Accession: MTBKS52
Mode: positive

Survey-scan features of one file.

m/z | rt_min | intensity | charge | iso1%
102.013 | 2.62 | 6.1e0 | - | -
128.959 | 2.63 | 2.9e1 | - | -
142.966 | 2.63 | 7.1e0 | - | -
100.079 | 2.64 | 3.0e0 | - | -
169.052 | 2.65 | 1.4e1 | - | -
158.008 | 2.65 | 1.3e1 | - | -
110.022 | 2.66 | 6.1e0 | - | -
154.998 | 2.66 | 2.2e1 | - | -
140.996 | 2.66 | 3.0e0 | - | -
149.960 | 2.70 | 4.1e0 | - | -
100.508 | 2.71 | 6.1e0 | - | -
308.096 | 2.71 | 3.5e1 | - | -
139.032 | 2.71 | 4.1e0 | - | -
201.012 | 2.73 | 1.1e1 | - | -
111.021 | 2.74 | 2.1e1 | - | -
132.109 | 2.74 | 5.0e0 | - | -
101.101 | 2.74 | 3.0e0 | - | -
143.976 | 2.76 | 4.4e0 | - | -
184.980 | 2.76 | 4.1e0 | - | -
516.241 | 2.78 | 8.1e0 | - | -
423.167 | 2.78 | 5.1e0 | - | -
128.954 | 2.82 | 2.8e1 | - | -
139.029 | 2.82 | 6.1e0 | - | -
158.007 | 2.83 | 1.1e1 | - | -
100.509 | 2.86 | 6.1e0 | - | -
219.055 | 2.87 | 4.2e1 | - | -
132.110 | 2.87 | 6.5e0 | - | -
100.514 | 2.87 | 4.1e0 | - | -
186.959 | 2.88 | 1.9e1 | - | -
110.015 | 2.90 | 4.2e0 | - | -
470.139 | 2.93 | 5.1e0 | - | -
201.008 | 2.93 | 1.4e1 | - | -
171.999 | 2.93 | 5.1e0 | - | -
130.970 | 2.94 | 3.0e1 | - | -
130.007 | 2.94 | 3.4e0 | - | -
112.020 | 2.96 | 8.4e0 | - | -
102.015 | 2.96 | 4.8e0 | - | -
143.968 | 2.96 | 4.1e0 | - | -
116.073 | 2.96 | 4.1e0 | - | -
111.023 | 2.98 | 1.9e1 | - | -
142.968 | 2.98 | 1.1e1 | - | -
112.016 | 2.98 | 6.1e0 | - | -
128.956 | 2.99 | 3.5e1 | - | -
102.093 | 2.99 | 2.2e1 | - | -
117.952 | 3.00 | 6.1e0 | - | -
102.952 | 3.01 | 4.1e0 | - | -
239.157 | 3.04 | 1.3e1 | - | -
112.022 | 3.04 | 7.3e0 | - | -
195.912 | 3.08 | 5.8e0 | - | -
128.037 | 3.08 | 4.1e0 | - | -
128.957 | 3.10 | 3.0e1 | - | -
142.963 | 3.11 | 6.1e0 | - | -
130.972 | 3.12 | 2.5e1 | - | -
110.018 | 3.12 | 1.1e1 | - | -
110.023 | 3.13 | 9.0e0 | - | -
143.957 | 3.13 | 4.2e0 | - | -
126.968 | 3.13 | 4.1e0 | - | -
112.019 | 3.18 | 1.1e1 | - | -
115.971 | 3.18 | 6.4e0 | - | -
245.001 | 3.18 | 5.1e0 | - | -
155.003 | 3.19 | 2.6e1 | - | -
130.010 | 3.21 | 9.1e0 | - | -
406.133 | 3.22 | 2.3e1 | - | -
111.990 | 3.22 | 8.1e0 | - | -
115.964 | 3.24 | 1.3e1 | - | -
285.081 | 3.24 | 8.1e0 | - | -
111.020 | 3.26 | 2.2e1 | - | -
139.971 | 3.27 | 1.3e1 | - | -
186.957 | 3.31 | 1.8e1 | - | -
111.981 | 3.31 | 1.0e1 | - | -
114.982 | 3.31 | 5.1e0 | - | -
128.956 | 3.33 | 2.8e1 | - | -
107.068 | 3.34 | 7.1e0 | - | -
604.171 | 3.35 | 7.1e0 | - | -
159.973 | 3.35 | 5.1e0 | - | -
130.970 | 3.36 | 3.7e1 | - | -
143.967 | 3.37 | 7.1e0 | - | -
125.963 | 3.37 | 4.1e0 | - | -
112.022 | 3.39 | 7.1e0 | - | -
114.101 | 3.39 | 4.1e0 | - | -
139.966 | 3.41 | 9.1e0 | - | -
147.051 | 3.42 | 8.1e0 | - | -
128.958 | 3.42 | 2.9e1 | - | -
186.961 | 3.42 | 1.9e1 | - | -
100.508 | 3.42 | 6.1e0 | - | -
581.161 | 3.44 | 5.1e0 | - | -
171.999 | 3.44 | 4.3e0 | - | -
182.996 | 3.47 | 9.1e0 | - | -
128.953 | 3.49 | 2.6e1 | - | -
185.993 | 3.49 | 9.1e0 | - | -
117.943 | 3.49 | 3.0e0 | - | -
100.512 | 3.50 | 9.0e0 | - | -
114.969 | 3.52 | 9.1e0 | - | -
117.968 | 3.52 | 4.1e0 | - | -
130.014 | 3.52 | 4.1e0 | - | -
159.965 | 3.52 | 4.1e0 | - | -
111.989 | 3.53 | 8.1e0 | - | -
245.008 | 3.53 | 4.1e0 | - | -
313.914 | 3.54 | 3.0e0 | - | -
117.097 | 3.56 | 1.2e1 | - | -
114.973 | 3.56 | 8.1e0 | - | -
110.023 | 3.57 | 9.2e0 | - | -
117.935 | 3.57 | 6.0e0 | - | -
112.018 | 3.58 | 1.1e1 | - | -
145.967 | 3.59 | 6.0e0 | - | -
613.140 | 3.59 | 3.9e1 | - | -
580.141 | 3.60 | 4.3e1 | - | -
102.021 | 3.60 | 8.1e0 | - | -
313.914 | 3.60 | 3.0e0 | - | -
597.146 | 3.61 | 1.6e1 | - | -
653.122 | 3.62 | 5.1e0 | - | -
112.960 | 3.63 | 5.4e0 | - | -
169.992 | 3.64 | 7.1e0 | - | -
107.075 | 3.64 | 8.5e0 | - | -
145.934 | 3.65 | 1.3e1 | - | -
467.124 | 3.67 | 2.3e1 | - | -
100.509 | 3.67 | 1.0e1 | - | -
111.022 | 3.69 | 2.9e1 | - | -
582.143 | 3.70 | 9.1e0 | - | -
159.974 | 3.70 | 9.1e0 | - | -
112.018 | 3.72 | 1.0e1 | - | -
114.975 | 3.74 | 6.1e0 | - | -
102.013 | 3.75 | 4.8e0 | - | -
785.156 | 3.75 | 4.1e0 | - | -
201.010 | 3.77 | 1.4e1 | - | -
143.966 | 3.77 | 6.1e0 | - | -
597.152 | 3.80 | 4.3e1 | 1 | 24
683.088 | 3.80 | 1.3e1 | - | -
318.042 | 3.81 | 1.4e1 | - | -
169.997 | 3.81 | 5.1e0 | - | -
407.179 | 3.83 | 1.5e1 | - | -
114.976 | 3.83 | 5.1e0 | - | -
158.961 | 3.86 | 4.0e1 | - | -
155.003 | 3.86 | 3.1e1 | - | -
102.018 | 3.86 | 3.0e0 | - | -
186.964 | 3.87 | 2.3e1 | - | -
304.017 | 3.89 | 9.1e0 | - | -
154.999 | 3.90 | 2.2e1 | - | -
158.000 | 3.90 | 7.1e0 | - | -
723.103 | 3.91 | 1.7e1 | - | -
142.968 | 3.91 | 1.0e1 | - | -
628.158 | 3.92 | 4.1e0 | - | -
406.172 | 3.92 | 3.3e1 | - | -
111.985 | 3.92 | 9.9e0 | - | -
114.972 | 3.93 | 7.1e0 | - | -
335.047 | 3.93 | 3.0e0 | - | -
102.093 | 3.96 | 2.3e1 | - | -
115.968 | 3.97 | 1.1e1 | - | -
107.076 | 3.97 | 5.6e0 | - | -
355.085 | 3.97 | 9.1e0 | - | -
337.062 | 3.98 | 3.1e1 | - | -
110.019 | 3.99 | 1.3e1 | - | -
128.955 | 4.00 | 3.6e1 | - | -
155.005 | 4.00 | 2.8e1 | - | -
147.046 | 4.00 | 5.1e0 | - | -
153.954 | 4.00 | 3.0e0 | - | -
111.988 | 4.01 | 1.2e1 | - | -
139.992 | 4.01 | 9.1e0 | - | -
102.013 | 4.01 | 5.1e0 | - | -
156.973 | 4.02 | 6.1e0 | - | -
117.935 | 4.03 | 7.1e0 | - | -
653.311 | 4.03 | 1.6e1 | - | -
184.999 | 4.03 | 5.4e0 | - | -
664.073 | 4.05 | 4.3e1 | - | -
330.558 | 4.05 | 2.3e1 | - | -
1184.210 | 4.06 | 2.8e1 | - | -
666.073 | 4.06 | 9.3e0 | - | -
548.156 | 4.07 | 4.1e1 | - | -
310.040 | 4.07 | 1.6e1 | - | -
564.773 | 4.07 | 1.6e1 | - | -
1749.309 | 4.07 | 5.3e0 | - | -
117.969 | 4.07 | 3.0e0 | - | -
434.021 | 4.08 | 4.2e1 | - | -
143.965 | 4.08 | 9.1e0 | - | -
158.007 | 4.09 | 1.0e1 | - | -
107.072 | 4.09 | 5.1e0 | - | -
293.067 | 4.10 | 1.8e1 | - | -
185.987 | 4.10 | 1.2e1 | - | -
361.060 | 4.10 | 1.0e1 | - | -
139.991 | 4.10 | 5.1e0 | - | -
448.111 | 4.12 | 4.3e1 | - | -
151.043 | 4.12 | 3.0e1 | - | -
155.000 | 4.13 | 3.1e1 | - | -
111.019 | 4.13 | 2.1e1 | - | -
139.966 | 4.13 | 7.1e0 | - | -
700.372 | 4.13 | 4.1e0 | - | -
142.968 | 4.14 | 9.1e0 | - | -
171.988 | 4.14 | 6.1e0 | - | -
151.956 | 4.14 | 4.1e0 | - | -
115.964 | 4.15 | 8.1e0 | - | -
621.089 | 4.15 | 6.1e0 | - | -
102.097 | 4.16 | 1.3e1 | - | -
112.018 | 4.17 | 1.5e1 | - | -
570.182 | 4.17 | 4.1e0 | - | -
331.548 | 4.18 | 5.1e0 | - | -
130.966 | 4.19 | 3.4e1 | - | -
177.053 | 4.19 | 8.1e0 | - | -
100.507 | 4.19 | 5.2e0 | - | -
241.895 | 4.19 | 5.1e0 | - | -
700.372 | 4.19 | 4.1e0 | - | -
